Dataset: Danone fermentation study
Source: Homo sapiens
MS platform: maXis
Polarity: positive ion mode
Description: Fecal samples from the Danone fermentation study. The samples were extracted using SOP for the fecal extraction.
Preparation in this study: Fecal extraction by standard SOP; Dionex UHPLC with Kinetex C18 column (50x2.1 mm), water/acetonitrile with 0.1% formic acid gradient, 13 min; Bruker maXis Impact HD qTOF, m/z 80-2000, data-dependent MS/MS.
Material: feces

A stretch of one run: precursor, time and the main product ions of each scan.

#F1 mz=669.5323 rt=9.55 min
	669.5284 (100%)
	667.6410 (3%)
	667.4864 (13%)
	667.2100 (4%)
	667.1080 (3%)
	666.9656 (11%)
	666.7689 (6%)
	666.7128 (6%)
	666.5363 (3%)
	666.4557 (22%)
	666.4030 (3%)
	666.2819 (4%)
	666.2072 (29%)
	665.9548 (7%)
	648.1009 (6%)
	599.4533 (4%)
	430.9267 (3%)
	389.2309 (5%)
	387.2198 (4%)
	385.2469 (4%)
	362.9209 (4%)
	336.9186 (3%)
	294.9404 (2%)
	253.9004 (2%)
	226.9516 (10%)
	158.9641 (6%)
	153.0869 (3%)
	90.9767 (6%)

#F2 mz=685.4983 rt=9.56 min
	685.5010 (89%)
	683.5106 (10%)
	683.4396 (7%)
	682.5386 (4%)
	682.4275 (3%)
	682.1123 (5%)
	681.7634 (3%)
	681.5998 (5%)
	681.5106 (3%)
	681.4633 (3%)
	666.1888 (3%)
	647.3464 (3%)
	629.3497 (3%)
	628.7593 (6%)
	599.4547 (3%)
	441.2087 (3%)
	414.2999 (2%)
	402.2315 (25%)
	401.2276 (100%)
	401.1704 (3%)
	399.2140 (4%)
	385.2331 (3%)
	362.9187 (4%)
	295.8645 (3%)
	275.1682 (2%)
	226.9506 (5%)
	206.1252 (3%)
	101.0722 (3%)

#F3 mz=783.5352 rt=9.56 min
	783.5365 (100%)
	781.8817 (12%)
	781.6035 (10%)
	781.5518 (7%)
	780.8567 (3%)
	780.5843 (5%)
	780.5249 (6%)
	780.0231 (3%)
	779.6862 (3%)
	779.5849 (6%)
	779.5245 (6%)
	765.2097 (4%)
	764.8458 (7%)
	764.5305 (10%)
	764.1812 (10%)
	422.7589 (3%)
	325.2200 (4%)
	249.1548 (3%)
	226.9471 (3%)
	188.1055 (3%)
	158.9636 (4%)
	117.0898 (3%)
	87.0448 (5%)

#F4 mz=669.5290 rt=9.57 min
	669.5251 (100%)
	667.7949 (2%)
	667.4897 (16%)
	667.2191 (2%)
	667.1064 (5%)
	666.9547 (6%)
	666.7776 (3%)
	666.7050 (10%)
	666.5482 (1%)
	666.4565 (21%)
	666.2081 (22%)
	665.9547 (11%)
	608.4763 (1%)
	607.4761 (2%)
	600.4667 (2%)
	599.4653 (4%)
	598.4453 (1%)
	430.9154 (2%)
	389.2248 (1%)
	385.1963 (1%)
	362.9241 (3%)
	323.1953 (1%)
	294.9356 (1%)
	226.9504 (9%)
	216.9160 (1%)
	158.9636 (2%)
	87.0435 (2%)
	81.0304 (1%)

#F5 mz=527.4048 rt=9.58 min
	527.4028 (100%)
	525.5403 (1%)
	525.3672 (2%)
	525.2725 (3%)
	524.8253 (1%)
	524.5525 (1%)
	524.4174 (2%)
	509.5224 (1%)
	507.5002 (2%)
	506.4727 (1%)
	484.0146 (1%)
	479.1750 (1%)
	448.7015 (1%)
	413.9829 (1%)
	354.8944 (1%)
	251.2598 (1%)
	243.1353 (4%)
	226.9450 (5%)
	217.1084 (1%)
	216.1068 (2%)
	215.1024 (10%)
	184.9796 (1%)
	160.9449 (1%)
	158.9631 (2%)
	142.9348 (1%)
	122.0978 (1%)
	90.9748 (1%)
	82.0739 (1%)

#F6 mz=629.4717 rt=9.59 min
	629.4684 (97%)
	627.4951 (18%)
	626.4868 (15%)
	625.4898 (5%)
	603.4167 (3%)
	583.4858 (3%)
	555.4388 (2%)
	390.2590 (2%)
	371.2577 (4%)
	351.2330 (3%)
	343.2220 (5%)
	331.2291 (2%)
	322.2096 (3%)
	320.1985 (3%)
	319.1791 (3%)
	318.1747 (13%)
	317.1693 (100%)
	317.1250 (5%)
	315.1598 (3%)
	311.8786 (3%)
	307.2694 (2%)
	267.1782 (4%)
	226.9550 (3%)

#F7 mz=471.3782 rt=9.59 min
	471.3770 (100%)
	469.3644 (6%)
	469.3131 (14%)
	469.1893 (11%)
	468.2874 (6%)
	456.3089 (5%)
	427.3433 (5%)
	368.1635 (6%)
	353.2281 (7%)
	337.1015 (16%)
	336.1980 (6%)
	335.9002 (5%)
	333.1543 (9%)
	301.2074 (7%)
	294.8752 (5%)
	235.0898 (6%)
	185.8897 (6%)

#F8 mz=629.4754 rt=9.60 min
	629.4702 (90%)
	627.7519 (3%)
	627.4569 (19%)
	626.5009 (26%)
	626.4108 (6%)
	625.4897 (7%)
	621.4160 (5%)
	608.5327 (3%)
	572.4685 (5%)
	559.4721 (3%)
	371.2361 (4%)
	370.2462 (3%)
	347.2230 (6%)
	345.2056 (5%)
	342.2231 (4%)
	319.1754 (5%)
	318.1750 (24%)
	317.1702 (100%)
	317.1080 (4%)
	315.1566 (5%)
	307.1531 (3%)
	302.2084 (3%)
	286.8547 (3%)
	243.1308 (3%)
	226.9498 (5%)
	186.1287 (3%)
	117.0891 (3%)
	90.9791 (4%)

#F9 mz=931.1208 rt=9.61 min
	931.1204 (100%)
	929.1493 (5%)
	928.6923 (4%)
	928.6375 (6%)
	928.1808 (2%)
	928.1366 (2%)
	927.6596 (5%)
	926.6636 (2%)
	923.8820 (2%)
	909.1179 (3%)
	908.6266 (3%)
	908.1146 (10%)
	907.6113 (8%)
	905.2230 (2%)
	879.6042 (2%)
	879.0980 (2%)
	878.5986 (2%)
	842.2474 (2%)
	793.5851 (3%)
	792.5958 (5%)
	784.2012 (2%)
	764.5518 (2%)
	619.3519 (2%)
	487.3157 (2%)
	341.1865 (1%)
	330.7287 (2%)
	241.1098 (2%)
	226.9531 (3%)

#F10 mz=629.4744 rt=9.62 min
	629.4722 (83%)
	627.4941 (52%)
	627.3878 (4%)
	626.4977 (51%)
	626.4084 (9%)
	626.3264 (4%)
	625.4996 (11%)
	583.3979 (4%)
	572.4828 (4%)
	422.2922 (4%)
	389.2545 (5%)
	371.2570 (8%)
	347.2506 (6%)
	346.1991 (6%)
	320.1860 (4%)
	318.1732 (21%)
	317.1704 (100%)
	317.0839 (4%)
	315.1541 (5%)
	244.1630 (5%)
	226.9525 (9%)
	158.9601 (9%)
	157.1240 (5%)
	139.0835 (4%)
	87.0402 (6%)

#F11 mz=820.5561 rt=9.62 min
	820.5482 (100%)
	818.6443 (6%)
	818.5770 (10%)
	818.4744 (3%)
	818.0763 (5%)
	817.6160 (11%)
	817.5750 (9%)
	817.5129 (5%)
	817.2164 (5%)
	816.6076 (9%)
	816.5391 (7%)
	816.0557 (4%)
	799.9695 (4%)
	799.5542 (3%)
	799.0524 (4%)
	798.9843 (4%)
	798.0395 (6%)
	797.5438 (4%)
	768.5173 (4%)
	764.5245 (4%)
	685.5277 (3%)
	453.3693 (4%)
	409.3376 (6%)
	371.2391 (3%)
	311.2029 (3%)
	255.1667 (3%)
	226.9473 (7%)
	209.1172 (3%)

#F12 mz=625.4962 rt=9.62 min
	625.4971 (100%)
	623.4622 (5%)
	622.4583 (2%)
	622.4193 (2%)
	612.7545 (2%)
	610.9294 (2%)
	588.3860 (1%)
	570.4963 (2%)
	568.3723 (2%)
	488.7556 (2%)
	400.2698 (2%)
	372.2086 (1%)
	347.2586 (4%)
	331.2124 (2%)
	319.2239 (1%)
	318.1710 (2%)
	317.1743 (10%)
	315.1546 (4%)
	299.1689 (1%)
	279.7600 (2%)
	267.1641 (1%)
	255.1453 (2%)
	229.1522 (2%)
	195.0990 (2%)
	175.1300 (2%)
	117.0892 (4%)
	87.0437 (2%)

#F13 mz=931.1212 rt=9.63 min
	931.1178 (100%)
	929.3920 (1%)
	929.1522 (7%)
	929.0416 (1%)
	928.9716 (1%)
	928.6447 (9%)
	928.1367 (4%)
	927.6224 (5%)
	916.6422 (1%)
	909.1262 (1%)
	908.6096 (3%)
	908.1105 (6%)
	907.6163 (6%)
	902.6581 (1%)
	901.5924 (2%)
	794.5934 (1%)
	793.5923 (4%)
	792.6000 (9%)
	766.5577 (1%)
	765.5617 (1%)
	762.5475 (1%)
	419.2453 (1%)
	365.1317 (1%)
	363.2209 (1%)
	362.9213 (2%)
	226.9497 (2%)
	226.9294 (1%)
	87.0455 (3%)

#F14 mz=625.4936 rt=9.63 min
	625.4988 (100%)
	623.5186 (2%)
	623.4599 (7%)
	623.3447 (2%)
	622.4278 (3%)
	618.3872 (2%)
	591.2274 (2%)
	575.7397 (3%)
	567.4666 (3%)
	561.3685 (2%)
	554.3668 (1%)
	488.8705 (2%)
	417.3145 (2%)
	409.2453 (2%)
	371.2507 (2%)
	347.2570 (2%)
	343.2218 (2%)
	339.1917 (3%)
	320.2227 (2%)
	319.2151 (2%)
	317.1667 (7%)
	315.1487 (3%)
	217.0777 (2%)
	118.0939 (2%)
	87.0327 (2%)

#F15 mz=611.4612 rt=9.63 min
	611.4644 (100%)
	609.4867 (21%)
	609.4186 (7%)
	609.3401 (14%)
	609.3071 (8%)
	609.0571 (8%)
	608.7352 (16%)
	608.4857 (8%)
	608.4173 (6%)
	592.5006 (7%)
	525.4257 (7%)
	337.1087 (8%)
	327.1865 (20%)
	303.1933 (6%)
	301.1832 (5%)
	300.1600 (10%)
	299.1616 (71%)
	297.1350 (7%)
	270.9752 (4%)
	261.7101 (5%)
	257.1740 (6%)
	233.1126 (6%)
	212.2426 (4%)
	200.9511 (13%)
	196.8605 (5%)
	174.9481 (4%)
	101.0720 (6%)
	99.0670 (5%)

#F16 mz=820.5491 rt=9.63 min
	820.5528 (100%)
	818.6443 (6%)
	818.5932 (12%)
	818.0663 (4%)
	817.6216 (8%)
	816.6268 (7%)
	816.5355 (9%)
	798.5541 (4%)
	797.5506 (16%)
	785.9969 (5%)
	779.0099 (4%)
	768.9888 (5%)
	764.8572 (4%)
	764.5349 (11%)
	764.2289 (4%)
	764.1791 (12%)
	651.4889 (5%)
	593.5383 (4%)
	565.0780 (5%)
	514.9861 (3%)
	503.3225 (4%)
	470.3765 (4%)
	433.3502 (5%)
	360.3057 (4%)
	345.1623 (4%)
	294.9371 (7%)
	235.1646 (4%)
	226.9499 (21%)

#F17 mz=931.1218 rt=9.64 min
	931.1221 (100%)
	929.6155 (3%)
	929.1443 (6%)
	928.6154 (10%)
	928.1417 (5%)
	928.0338 (1%)
	927.6865 (2%)
	927.6031 (12%)
	927.3995 (1%)
	926.6736 (2%)
	926.6133 (1%)
	909.1281 (2%)
	908.6176 (5%)
	908.1237 (5%)
	907.6175 (6%)
	901.5991 (1%)
	880.6068 (1%)
	880.1021 (1%)
	878.5829 (2%)
	794.6048 (2%)
	793.5979 (6%)
	792.5939 (9%)
	766.5486 (1%)
	765.5908 (1%)
	765.5416 (2%)
	362.9288 (2%)
	226.9528 (5%)
	87.0444 (3%)

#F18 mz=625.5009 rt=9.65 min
	625.4999 (100%)
	623.4575 (11%)
	623.2821 (3%)
	589.9570 (3%)
	555.4427 (6%)
	481.3087 (3%)
	347.2502 (3%)
	345.2212 (4%)
	345.1937 (3%)
	341.2113 (2%)
	337.1053 (3%)
	319.2204 (5%)
	317.1699 (20%)
	317.1358 (3%)
	315.1581 (5%)
	311.2921 (3%)
	303.2017 (3%)
	296.1889 (3%)
	225.1512 (3%)
	211.0981 (5%)
	203.1344 (2%)
	183.1035 (4%)
	147.0803 (2%)
	117.0891 (3%)

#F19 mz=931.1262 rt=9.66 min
	931.1257 (100%)
	929.1525 (7%)
	928.6356 (12%)
	928.5407 (2%)
	928.1429 (10%)
	927.6901 (2%)
	927.6063 (12%)
	909.6286 (1%)
	909.1309 (1%)
	908.6232 (4%)
	908.1290 (7%)
	907.6187 (5%)
	885.1254 (1%)
	884.6177 (1%)
	881.2794 (1%)
	880.9604 (1%)
	794.6000 (2%)
	793.6053 (4%)
	792.5967 (5%)
	766.5403 (1%)
	765.5544 (2%)
	592.5366 (1%)
	365.1407 (1%)
	362.9245 (4%)
	261.1667 (1%)
	226.9510 (5%)
	158.9668 (1%)
	87.0438 (3%)

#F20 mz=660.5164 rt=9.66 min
	658.5059 (3%)
	658.3970 (3%)
	657.5051 (12%)
	656.7841 (2%)
	638.1056 (2%)
	594.5326 (9%)
	593.5355 (32%)
	592.5310 (100%)
	592.4427 (2%)
	590.5128 (3%)
	487.3739 (2%)
	418.8098 (2%)
	375.2547 (6%)
	355.1896 (2%)
	273.9717 (3%)
	153.1309 (2%)

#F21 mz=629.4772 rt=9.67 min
	629.4752 (100%)
	627.5007 (12%)
	627.4553 (8%)
	626.9112 (1%)
	626.5034 (13%)
	626.4233 (4%)
	625.4995 (2%)
	612.7219 (1%)
	454.6566 (2%)
	447.2878 (2%)
	377.9171 (1%)
	346.2072 (2%)
	345.2039 (4%)
	324.2111 (1%)
	319.1784 (2%)
	318.1739 (12%)
	317.1722 (61%)
	301.1409 (2%)
	294.9404 (1%)
	293.1863 (2%)
	226.9533 (5%)
	186.1231 (2%)
	158.9619 (1%)
	90.9771 (1%)
	87.0445 (3%)
	81.0310 (2%)

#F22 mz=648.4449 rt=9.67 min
	648.4456 (100%)
	646.4960 (4%)
	646.4540 (7%)
	646.3280 (3%)
	646.2519 (2%)
	645.5058 (5%)
	645.4628 (5%)
	592.5327 (2%)
	584.5040 (2%)
	583.9185 (2%)
	487.3084 (2%)
	445.2842 (3%)
	361.2365 (5%)
	338.1117 (8%)
	337.1022 (26%)
	325.2192 (3%)
	273.1810 (3%)
	267.1772 (2%)
	233.1721 (2%)
	226.9518 (4%)
	208.8227 (2%)
	193.1431 (2%)

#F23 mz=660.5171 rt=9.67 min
	658.5092 (9%)
	657.5186 (10%)
	657.4885 (16%)
	629.4952 (2%)
	594.5454 (3%)
	593.5341 (44%)
	592.5301 (100%)
	592.3712 (3%)
	592.3160 (2%)
	545.5648 (2%)
	495.3015 (2%)
	478.0041 (2%)
	459.3934 (2%)
	429.2852 (2%)
	403.2513 (6%)
	394.7708 (2%)
	387.2506 (2%)
	375.2560 (5%)
	351.2208 (2%)
	333.1634 (2%)
	319.1850 (2%)
	275.1702 (2%)
	233.0717 (2%)
	226.9521 (3%)
	201.1589 (2%)

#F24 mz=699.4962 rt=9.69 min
	699.4949 (100%)
	697.5555 (5%)
	697.4975 (3%)
	696.5385 (4%)
	696.4732 (3%)
	695.9742 (1%)
	695.5400 (1%)
	666.9581 (1%)
	636.8201 (1%)
	632.4498 (1%)
	421.2640 (1%)
	420.2545 (8%)
	419.2522 (25%)
	417.2388 (2%)
	413.2648 (3%)
	402.2456 (1%)
	401.2490 (1%)
	401.2212 (1%)
	388.2538 (1%)
	387.2506 (1%)
	385.2422 (2%)
	362.9261 (3%)
	362.3093 (1%)
	325.2125 (6%)
	311.2971 (2%)
	226.9464 (2%)
	158.9648 (3%)
	101.0681 (1%)

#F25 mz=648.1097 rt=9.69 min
	648.1090 (100%)
	646.5025 (3%)
	646.4274 (5%)
	645.9634 (1%)
	645.5045 (4%)
	644.5471 (2%)
	644.4927 (2%)
	639.9791 (1%)
	637.5676 (2%)
	628.7485 (3%)
	628.0692 (2%)
	608.4266 (3%)
	380.7391 (1%)
	338.1087 (3%)
	337.1060 (26%)
	336.0407 (1%)
	244.1645 (1%)
	233.1721 (2%)
	226.9495 (3%)
	186.1270 (2%)
	117.0905 (2%)
	101.0701 (2%)

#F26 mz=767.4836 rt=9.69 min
	767.4851 (66%)
	765.8576 (4%)
	765.5515 (16%)
	765.1954 (20%)
	765.1276 (3%)
	764.8607 (51%)
	764.6085 (8%)
	764.5276 (53%)
	764.1914 (39%)
	763.8501 (3%)
	763.5876 (5%)
	763.5048 (8%)
	711.8051 (4%)
	701.5023 (6%)
	700.4905 (38%)
	699.4962 (100%)
	699.4368 (13%)
	485.2923 (7%)
	430.9185 (4%)
	420.2496 (8%)
	419.2512 (41%)
	327.2185 (3%)
	325.2149 (11%)
	273.1832 (5%)
	262.2542 (3%)
	226.9488 (9%)
	101.0959 (3%)
	101.0718 (9%)

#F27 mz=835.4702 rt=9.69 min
	835.4695 (43%)
	833.6495 (9%)
	832.5977 (6%)
	795.5586 (6%)
	784.5632 (8%)
	784.2095 (12%)
	783.8743 (17%)
	783.5457 (15%)
	701.5062 (12%)
	700.4987 (51%)
	699.4967 (100%)
	677.5058 (8%)
	583.3903 (6%)
	525.3556 (9%)
	506.3138 (6%)
	496.3259 (8%)
	467.3154 (7%)
	447.2979 (7%)
	438.2871 (9%)
	420.2586 (11%)
	419.2516 (36%)
	363.9127 (8%)
	331.2225 (8%)
	267.1786 (10%)
	226.9508 (9%)
	215.1373 (6%)
	175.1309 (6%)
	99.0788 (13%)

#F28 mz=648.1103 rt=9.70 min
	648.1118 (100%)
	646.5066 (4%)
	646.4704 (3%)
	646.4344 (4%)
	645.5123 (4%)
	645.4663 (3%)
	643.6647 (2%)
	628.4257 (3%)
	623.9450 (2%)
	609.4233 (3%)
	608.4237 (7%)
	605.3591 (2%)
	545.3649 (3%)
	521.3523 (2%)
	367.2206 (3%)
	338.1163 (2%)
	337.1063 (38%)
	315.1949 (2%)
	101.0699 (3%)
	99.0795 (4%)
	81.0317 (4%)

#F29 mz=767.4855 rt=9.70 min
	767.4833 (36%)
	765.5391 (7%)
	765.4620 (2%)
	765.3494 (3%)
	765.2068 (7%)
	765.1742 (6%)
	764.8621 (26%)
	764.5239 (25%)
	764.1911 (40%)
	764.0266 (2%)
	763.8363 (5%)
	763.5186 (5%)
	704.5516 (3%)
	703.5230 (4%)
	701.4999 (9%)
	700.5006 (37%)
	699.4943 (100%)
	501.3964 (3%)
	485.2908 (3%)
	444.3517 (2%)
	443.3488 (2%)
	420.2551 (9%)
	419.2538 (48%)
	325.2121 (6%)
	226.9514 (7%)
	217.1282 (3%)
	158.9657 (3%)
	101.0694 (6%)

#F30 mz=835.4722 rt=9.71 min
	835.4710 (51%)
	833.6101 (6%)
	832.8907 (5%)
	795.5511 (8%)
	784.5536 (11%)
	783.5472 (11%)
	767.4842 (7%)
	703.5261 (7%)
	701.5009 (7%)
	700.4970 (33%)
	700.4453 (6%)
	699.4963 (100%)
	678.5151 (5%)
	612.4189 (5%)
	505.3402 (6%)
	496.3340 (6%)
	467.3124 (6%)
	438.2859 (6%)
	429.2867 (6%)
	421.2578 (5%)
	420.2551 (11%)
	419.2531 (27%)
	389.2609 (5%)
	363.9195 (10%)
	345.2381 (7%)
	325.2140 (8%)
	226.9532 (6%)
	157.1197 (5%)
